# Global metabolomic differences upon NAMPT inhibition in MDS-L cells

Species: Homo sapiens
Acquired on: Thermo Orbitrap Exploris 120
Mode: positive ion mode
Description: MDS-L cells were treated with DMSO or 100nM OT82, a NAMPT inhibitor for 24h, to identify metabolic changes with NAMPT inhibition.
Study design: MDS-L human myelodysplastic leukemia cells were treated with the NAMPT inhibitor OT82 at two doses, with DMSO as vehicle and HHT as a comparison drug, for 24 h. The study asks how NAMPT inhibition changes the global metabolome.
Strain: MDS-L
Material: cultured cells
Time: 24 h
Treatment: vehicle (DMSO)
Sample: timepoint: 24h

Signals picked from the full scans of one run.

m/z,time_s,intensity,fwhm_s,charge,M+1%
798.417,40,4.3e5,1,-,-
796.420,40,4.2e5,1,-,-
648.568,40,4.0e5,1,-,-
502.632,40,4.0e5,1,-,-
626.538,40,3.8e5,1,-,-
682.500,40,3.8e5,1,-,-
358.774,40,3.7e5,1,-,-
602.576,40,3.7e5,1,-,-
628.599,40,3.7e5,1,-,-
786.437,40,3.6e5,1,-,-
706.526,40,3.5e5,1,-,-
720.489,40,3.5e5,1,-,-
528.656,40,3.4e5,1,-,-
740.459,40,3.4e5,1,-,-
142.901,40,3.4e5,2,-,-
800.414,40,3.4e5,1,-,-
778.448,40,3.3e5,1,-,-
748.510,40,3.3e5,1,-,-
842.446,40,3.3e5,1,-,-
612.561,40,3.2e5,1,-,-
169.058,40,3.1e5,2,-,-
510.621,40,3.1e5,1,-,-
750.508,40,3.1e5,1,-,-
670.520,40,3.0e5,1,-,-
646.571,40,2.9e5,1,-,-
534.647,40,2.9e5,1,-,-
708.523,40,2.9e5,1,-,-
684.497,40,2.9e5,1,-,-
568.579,40,2.8e5,1,-,-
746.514,40,2.8e5,1,-,-
378.777,40,2.8e5,3,-,-
846.440,40,2.7e5,1,-,-
586.615,40,2.7e5,1,-,-
866.426,40,2.6e5,1,-,-
540.702,40,2.6e5,7,-,-
636.587,40,2.6e5,1,-,-
704.529,40,2.5e5,1,-,-
694.546,40,2.4e5,1,-,-
738.461,40,2.4e5,1,-,-
554.602,40,2.4e5,1,-,-
650.565,40,2.4e5,1,-,-
592.606,40,2.3e5,2,-,-
864.430,40,2.3e5,1,-,-
452.662,40,2.2e5,1,-,-
538.706,40,2.2e5,7,-,-
560.591,40,2.2e5,1,-,-
520.670,40,2.2e5,1,-,-
404.686,40,2.1e5,1,-,-
596.665,40,2.1e5,4,-,-
182.902,40,2.1e5,5,-,-
716.576,40,2.0e5,3,-,-
320.771,40,2.0e5,1,-,-
868.423,40,2.0e5,1,-,-
476.689,40,1.9e5,2,-,-
450.712,40,1.8e5,2,-,-
858.420,40,1.8e5,1,-,-
266.011,40,1.8e5,1,-,-
784.487,40,1.7e5,1,-,-
766.482,40,1.7e5,1,-,-
686.558,40,1.6e5,1,-,-
710.521,40,1.6e5,1,-,-
714.579,40,1.6e5,1,-,-
300.816,40,1.6e5,4,-,-
882.399,40,1.5e5,1,-,-
288.769,40,1.4e5,1,-,-
452.710,40,1.3e5,1,-,-
177.025,40,1.2e5,2,-,-
155.043,40,8.8e4,1,-,-
436.735,40,4.8e5,2,-,-
240.860,40,4.1e5,6,-,-
656.620,40,3.1e5,2,-,-
844.444,40,2.7e5,2,-,-
169.986,40,2.5e5,3,-,-
658.617,40,2.4e5,3,-,-
600.659,40,2.3e5,3,-,-
578.676,40,2.3e5,6,-,-
578.629,40,2.0e5,1,-,-
574.682,40,1.9e5,7,-,-
320.818,40,1.9e5,4,-,-
520.718,40,1.8e5,7,-,-
262.859,40,1.7e5,2,-,-
592.654,40,1.5e5,1,-,-
130.905,40,1.4e5,2,-,-
614.635,40,1.3e5,4,-,-
598.661,41,3.1e5,6,-,-
311.983,41,3.0e5,2,-,-
333.965,41,2.6e5,1,-,-
191.040,41,2.6e5,3,-,-
120.066,41,1.9e5,1,-,-
102.055,41,1.9e5,67,-,-
484.741,41,1.2e5,4,-,-
576.679,41,3.7e5,6,-,-
332.798,41,1.4e5,5,-,-
323.012,41,1.3e5,2,-,-
216.098,41,4.2e5,1,-,-
198.037,42,4.3e5,1,-,-
176.055,42,3.1e5,1,-,-
779.701,42,2.8e5,1,-,-
154.086,42,2.2e5,1,-,-
158.154,42,2.1e5,24,-,-
